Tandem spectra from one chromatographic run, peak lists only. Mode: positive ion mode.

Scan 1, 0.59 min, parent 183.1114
55.056 9, 67.040 100, 68.048 8, 68.998 36, 72.077 61, 77.035 59, 126.888 4

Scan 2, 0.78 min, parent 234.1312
51.020 4, 52.016 29, 55.026 88, 62.989 32, 65.010 33, 69.042 18, 75.020 100, 77.038 24, 79.029 5, 80.039 86, 81.030 32, 82.037 18, 91.040 15, 92.029 54, 93.042 53, 94.039 63, 94.065 33, 104.048 25, 106.035 39, 106.064 19, 108.045 13, 120.050 15, 121.048 37

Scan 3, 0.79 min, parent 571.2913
98.093 24, 139.082 28, 180.054 22, 208.059 24, 220.092 23, 239.080 27, 241.116 45, 246.110 22, 254.160 54, 264.133 22, 267.126 23, 278.144 45, 282.139 38, 295.113 25, 296.160 88, 304.157 27, 306.133 27, 309.145 53, 321.202 100, 322.168 72, 322.180 74, 339.194 92, 339.227 31, 340.213 43, 347.170 25, 352.179 26, 367.196 24, 370.184 28, 376.181 26, 393.204 44, 411.225 30, 412.230 24, 420.198 55, 421.194 36, 438.229 44, 455.241 62

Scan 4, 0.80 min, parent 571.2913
109.047 26, 135.058 18, 136.032 24, 138.056 14, 182.078 17, 219.064 26, 237.118 20, 241.107 21, 242.107 14, 254.131 23, 261.130 20, 264.121 14, 265.067 20, 267.126 25, 278.142 53, 281.143 33, 291.119 40, 296.154 20, 297.154 23, 321.186 27, 322.126 16, 322.169 33, 326.156 17, 332.168 28, 339.155 15, 339.195 100, 340.203 29, 341.182 50, 349.169 17, 350.219 16, 367.185 91, 376.188 14, 393.210 22, 396.162 18, 455.239 35, 456.252 16

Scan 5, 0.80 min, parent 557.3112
98.058 17, 108.038 17, 114.053 21, 136.089 15, 144.935 21, 168.215 11, 178.103 26, 181.088 9, 185.096 9, 203.127 11, 205.102 16, 209.083 20, 223.150 11, 224.092 24, 236.145 10, 240.165 29, 241.162 34, 265.143 8, 268.076 20, 268.162 13, 276.124 17, 282.172 39, 290.185 10, 292.199 13, 310.166 12, 318.148 24, 325.219 100, 326.228 16, 327.210 17, 333.216 11, 337.172 11, 340.177 8, 351.191 8, 353.225 16, 398.231 10, 424.242 12

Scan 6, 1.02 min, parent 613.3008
69.033 38, 94.060 33, 95.034 24, 98.056 83, 124.010 43, 134.063 30, 160.096 30, 162.088 53, 165.099 100, 179.114 26, 194.093 29, 197.108 43, 205.099 26, 219.125 26, 223.098 44, 233.085 30, 235.085 51, 263.134 58, 267.131 24, 268.796 40, 278.156 31, 281.145 97, 296.141 21, 306.137 32, 321.183 40, 332.171 22, 339.207 21, 349.188 21, 351.168 27, 352.213 35, 365.172 34, 393.164 36, 395.201 22, 437.223 27, 447.209 27, 455.227 25

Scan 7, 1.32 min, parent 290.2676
51.931 14, 53.030 12, 55.048 100, 56.042 12, 58.057 7, 59.043 17, 65.033 15, 67.047 10, 68.040 19, 72.033 4, 76.024 3, 77.027 6, 78.032 15, 82.052 5, 91.045 6, 96.066 23, 109.063 14, 122.007 4, 154.047 6, 159.039 6, 160.101 4, 184.055 5, 245.068 7, 257.266 4

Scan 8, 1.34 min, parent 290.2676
55.040 100, 56.042 6, 59.034 14, 70.047 12, 77.016 16, 91.029 24, 92.028 6, 98.066 10, 101.007 6, 102.020 5, 111.067 3, 115.026 14, 126.003 7, 127.022 6, 147.987 3, 158.048 10, 168.018 8, 218.026 3

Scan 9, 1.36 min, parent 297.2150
55.010 9, 55.044 6, 56.044 11, 57.028 4, 57.063 100, 58.019 4, 67.046 52, 68.045 7, 69.046 2, 70.058 8, 77.031 14, 78.023 9, 79.046 12, 81.047 9, 81.057 9, 83.061 10, 84.072 16, 86.056 7, 86.086 10, 90.891 2, 91.046 5, 92.046 4, 94.054 14, 128.043 7, 146.039 3, 182.073 3, 192.838 9, 224.030 3

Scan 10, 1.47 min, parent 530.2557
55.039 40, 56.034 23, 67.034 65, 69.012 11, 70.045 94, 71.051 32, 88.019 16, 92.018 3, 109.060 10, 112.005 13, 127.014 81, 128.017 7, 135.964 3, 138.012 52, 139.009 40, 140.067 13, 145.058 21, 154.082 9, 166.021 23, 197.073 15, 220.032 10, 220.046 10, 249.014 17, 304.088 11, 346.044 100, 347.044 19, 474.116 7

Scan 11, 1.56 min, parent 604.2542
59.047 56, 66.030 24, 71.072 23, 86.066 22, 86.100 32, 110.094 19, 112.036 71, 114.090 21, 115.056 19, 133.096 17, 137.095 26, 162.013 31, 164.993 14, 165.055 24, 170.041 47, 170.095 13, 172.089 26, 174.050 11, 187.044 23, 192.017 25, 210.033 63, 212.043 22, 213.122 13, 221.054 16, 224.844 14, 225.135 26, 242.934 17, 249.086 37, 263.096 100, 277.073 28, 309.105 62, 322.131 16, 392.127 15, 420.138 71, 421.149 12, 516.237 14

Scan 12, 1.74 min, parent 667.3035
70.063 19, 72.047 17, 112.035 35, 114.090 11, 124.038 16, 132.099 18, 138.049 56, 140.062 14, 166.082 14, 177.096 16, 202.088 9, 206.075 10, 207.079 13, 209.085 24, 213.020 10, 215.036 10, 219.105 19, 221.092 10, 223.103 100, 237.117 26, 245.127 10, 263.100 23, 263.136 22, 277.108 11, 287.064 30, 308.155 14, 318.136 19, 320.154 100, 321.154 34, 334.186 12, 340.121 83, 341.116 12, 368.113 9, 386.132 18, 391.194 19, 483.174 23

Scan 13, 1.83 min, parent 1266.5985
346.131 2, 417.166 4, 530.255 100, 531.255 27, 532.260 3, 646.240 11, 647.238 4, 759.322 20, 760.328 7, 761.333 4, 1153.493 3, 1154.507 2, 1266.588 6

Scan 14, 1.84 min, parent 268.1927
51.022 11, 53.036 11, 65.038 27, 66.046 32, 77.038 61, 78.047 8, 79.052 13, 80.050 27, 90.031 11, 91.053 29, 92.049 7, 92.061 6, 93.056 10, 105.046 6, 106.064 26, 107.058 21, 108.066 6, 115.054 13, 117.060 19, 118.064 76, 128.056 10, 129.067 12, 139.053 14, 141.063 6, 151.039 5, 153.066 5, 154.063 6, 156.075 9, 166.064 31, 167.071 100, 168.076 63, 169.086 12, 181.073 10, 182.092 13, 183.095 14, 184.098 7

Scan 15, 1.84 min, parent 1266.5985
417.164 5, 530.254 100, 531.256 28, 532.261 5, 575.194 3, 646.235 12, 647.239 5, 759.325 17, 760.329 8, 840.325 2, 1153.509 3, 1154.513 2, 1266.594 7

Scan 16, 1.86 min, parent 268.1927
51.016 10, 55.046 14, 64.022 20, 65.030 24, 66.038 62, 70.057 9, 77.031 100, 78.033 9, 79.042 11, 80.043 65, 91.045 66, 92.051 15, 93.050 13, 106.051 8, 107.049 27, 115.044 23, 116.033 10, 117.049 40, 118.052 85, 119.059 35, 128.045 17, 130.057 15, 131.050 9, 132.051 16, 139.038 37, 140.035 27, 142.053 11, 143.052 21, 154.051 9, 166.045 41, 167.056 83, 168.063 99, 169.070 21, 181.056 13, 181.068 8, 182.070 12

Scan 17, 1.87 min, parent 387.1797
51.016 5, 55.047 2, 69.028 2, 77.029 40, 79.044 35, 80.048 4, 91.042 5, 93.060 2, 103.044 20, 105.058 100, 106.061 6

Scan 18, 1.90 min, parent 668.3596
67.051 20, 70.063 62, 95.039 19, 112.037 20, 113.067 13, 132.098 12, 138.050 30, 175.046 69, 184.099 13, 197.103 16, 209.088 29, 219.105 29, 237.121 27, 247.142 20, 253.149 41, 266.166 15, 269.120 63, 281.142 36, 293.149 28, 307.160 13, 308.156 56, 313.144 22, 336.178 18, 350.205 100, 351.195 20, 359.148 16, 406.213 17, 412.179 64, 418.234 15, 419.218 20, 435.257 13, 449.266 39, 450.270 22, 456.210 19, 496.259 14, 551.291 13

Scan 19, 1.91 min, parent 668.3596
70.057 20, 72.069 26, 83.042 19, 86.087 19, 98.081 18, 108.062 17, 138.036 27, 163.066 21, 170.035 17, 175.029 31, 209.060 62, 216.033 24, 225.014 18, 237.050 21, 237.093 38, 253.128 23, 260.063 21, 269.096 55, 277.071 22, 281.114 32, 306.097 17, 308.120 76, 315.087 26, 315.104 19, 316.089 18, 319.105 19, 341.102 25, 348.147 35, 350.159 100, 351.170 23, 359.109 18, 412.131 48, 413.150 25, 418.179 36, 449.215 69, 450.219 30

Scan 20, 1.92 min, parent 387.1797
51.016 8, 77.030 54, 78.033 4, 79.045 46, 80.049 2, 91.043 13, 93.057 3, 103.042 19, 105.058 100, 106.063 10

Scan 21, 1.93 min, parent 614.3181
55.048 9, 62.053 3, 70.056 7, 72.036 73, 72.072 100, 73.039 4, 73.076 3, 84.034 17, 85.035 2, 86.086 39, 87.089 3, 91.044 5, 100.027 44, 112.027 8, 114.078 10, 116.053 2, 118.050 12, 119.035 83, 120.038 13, 128.088 4, 132.086 46, 133.051 2, 133.087 5, 146.077 7, 155.095 4, 158.076 13, 174.070 13, 202.062 19, 203.067 4, 203.109 4, 230.219 5, 247.963 3, 255.113 3, 329.654 4, 344.828 3, 457.865 3

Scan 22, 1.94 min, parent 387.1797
53.033 2, 54.035 2, 57.026 3, 77.030 52, 78.034 5, 79.045 61, 91.044 8, 93.060 4, 103.043 16, 104.049 4, 105.058 100, 106.062 3

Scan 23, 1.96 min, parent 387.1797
51.015 2, 65.031 3, 77.030 57, 79.045 23, 82.025 3, 91.044 8, 103.042 17, 105.058 100, 106.063 15, 107.068 2

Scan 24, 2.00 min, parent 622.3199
55.064 13, 69.044 13, 70.077 46, 85.112 14, 86.111 30, 98.114 18, 112.056 19, 119.068 37, 133.089 16, 138.075 46, 140.091 21, 158.118 12, 158.163 12, 174.123 34, 184.126 12, 197.141 19, 206.111 20, 208.106 13, 220.124 25, 224.104 13, 225.180 25, 237.161 52, 242.117 97, 243.123 17, 263.180 27, 290.200 35, 295.189 96, 332.251 14, 334.239 17, 341.206 100, 342.207 22, 365.130 12, 395.241 15, 410.273 11, 438.266 43, 439.283 12

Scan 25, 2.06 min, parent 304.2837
56.043 100, 57.062 43, 57.084 2, 58.060 11, 60.036 7, 67.044 7, 68.043 3, 70.058 7, 74.051 13, 88.067 42, 181.087 10, 257.083 4

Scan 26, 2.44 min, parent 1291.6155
138.046 3, 405.173 7, 422.251 3, 443.168 4, 487.141 3, 518.246 4, 518.280 3, 519.256 3, 553.172 3, 657.249 5, 669.277 3, 683.229 6, 740.290 3, 741.285 3, 752.333 6, 766.273 6, 780.286 6, 796.320 19, 797.321 19, 851.317 4, 855.361 3, 881.352 3, 994.380 13, 995.380 6, 996.382 3, 1065.426 49, 1066.427 41, 1067.421 8, 1068.430 3, 1107.471 10, 1108.465 4, 1116.539 3, 1178.513 100, 1179.508 88, 1180.507 29, 1181.510 8

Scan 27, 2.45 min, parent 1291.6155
405.158 4, 584.207 4, 639.249 4, 669.247 4, 683.240 4, 684.247 4, 740.288 9, 752.323 4, 753.320 4, 766.276 8, 770.330 4, 771.339 4, 780.270 4, 780.304 3, 796.321 25, 797.325 14, 837.341 5, 851.335 5, 852.366 4, 879.342 4, 880.368 4, 994.393 9, 995.413 3, 996.412 3, 1065.432 58, 1066.431 42, 1067.423 6, 1067.471 6, 1107.456 4, 1108.481 4, 1178.524 100, 1179.529 88, 1180.522 30, 1181.509 5, 1263.635 3, 1291.608 44

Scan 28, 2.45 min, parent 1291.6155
334.132 5, 391.190 4, 405.176 7, 443.173 4, 527.186 5, 586.224 4, 657.264 6, 683.245 7, 740.298 7, 766.296 5, 780.258 5, 780.300 7, 796.325 21, 797.325 15, 798.335 4, 851.324 6, 879.344 6, 879.365 5, 880.374 5, 893.342 5, 951.466 4, 994.402 9, 995.368 5, 995.402 6, 1047.445 4, 1065.439 70, 1066.451 34, 1067.432 11, 1067.517 4, 1107.479 4, 1161.525 4, 1178.526 99, 1179.525 100, 1180.529 32, 1181.521 6, 1291.604 62

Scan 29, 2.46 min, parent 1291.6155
308.156 5, 405.211 9, 518.285 5, 639.258 5, 657.268 9, 683.232 7, 740.294 7, 752.322 9, 753.321 5, 766.293 7, 770.338 7, 780.274 9, 796.331 27, 797.331 19, 798.315 5, 851.361 6, 853.373 7, 854.368 6, 879.352 8, 893.345 4, 964.439 9, 976.436 5, 994.391 12, 995.375 9, 997.439 5, 1022.441 7, 1065.447 60, 1066.449 42, 1067.450 6, 1160.516 6, 1178.535 100, 1179.534 94, 1180.535 39, 1181.514 14, 1263.599 5, 1291.615 72

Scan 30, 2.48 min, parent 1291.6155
163.111 9, 209.194 9, 277.161 6, 334.219 6, 391.250 6, 413.283 8, 422.304 5, 518.350 7, 648.384 6, 741.423 13, 752.457 12, 766.391 6, 796.454 29, 797.456 13, 798.526 6, 810.459 6, 837.510 10, 853.515 7, 879.505 13, 923.511 5, 964.553 6, 976.550 5, 994.541 11, 995.587 7, 1065.624 46, 1066.621 33, 1067.632 13, 1067.680 8, 1090.685 9, 1107.633 5, 1107.681 6, 1164.688 7, 1178.736 100, 1179.736 75, 1180.744 31, 1180.808 11

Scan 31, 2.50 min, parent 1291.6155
134.083 13, 343.269 11, 391.257 10, 427.253 10, 443.250 8, 518.373 24, 639.352 9, 683.346 15, 695.338 9, 740.428 14, 752.451 8, 766.402 10, 770.460 12, 771.493 9, 780.403 12, 796.452 47, 797.453 17, 879.499 17, 932.580 10, 978.590 14, 993.596 10, 994.537 22, 994.566 18, 995.549 22, 1065.627 56, 1066.617 37, 1067.632 17, 1089.693 12, 1107.646 16, 1108.677 11, 1178.733 100, 1178.853 8, 1179.732 84, 1180.686 22, 1180.747 44, 1181.766 12

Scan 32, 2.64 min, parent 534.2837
55.047 10, 57.025 4, 57.061 3, 69.024 18, 77.029 14, 79.045 5, 83.039 4, 85.018 3, 91.044 9, 93.057 14, 105.058 100, 106.061 7, 119.035 8, 120.037 3, 148.061 2, 195.055 3, 224.065 3

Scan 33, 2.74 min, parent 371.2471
145.091 2, 157.086 15, 158.095 6, 168.077 3, 181.087 2, 182.094 11, 183.103 3, 184.110 8, 198.131 4, 324.160 4, 325.169 9, 339.185 100, 340.190 28, 341.187 7, 355.209 3

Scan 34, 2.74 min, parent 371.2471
105.032 3, 142.062 2, 144.079 2, 156.079 3, 157.088 16, 158.094 7, 167.074 3, 171.101 4, 181.083 2, 182.092 15, 183.063 3, 184.113 15, 185.181 2, 198.125 3, 325.167 11, 326.172 4, 339.185 100, 340.186 41, 341.191 8, 355.227 2

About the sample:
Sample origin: Antarctic bacteria
MS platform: Agilent QTOF
Dataset: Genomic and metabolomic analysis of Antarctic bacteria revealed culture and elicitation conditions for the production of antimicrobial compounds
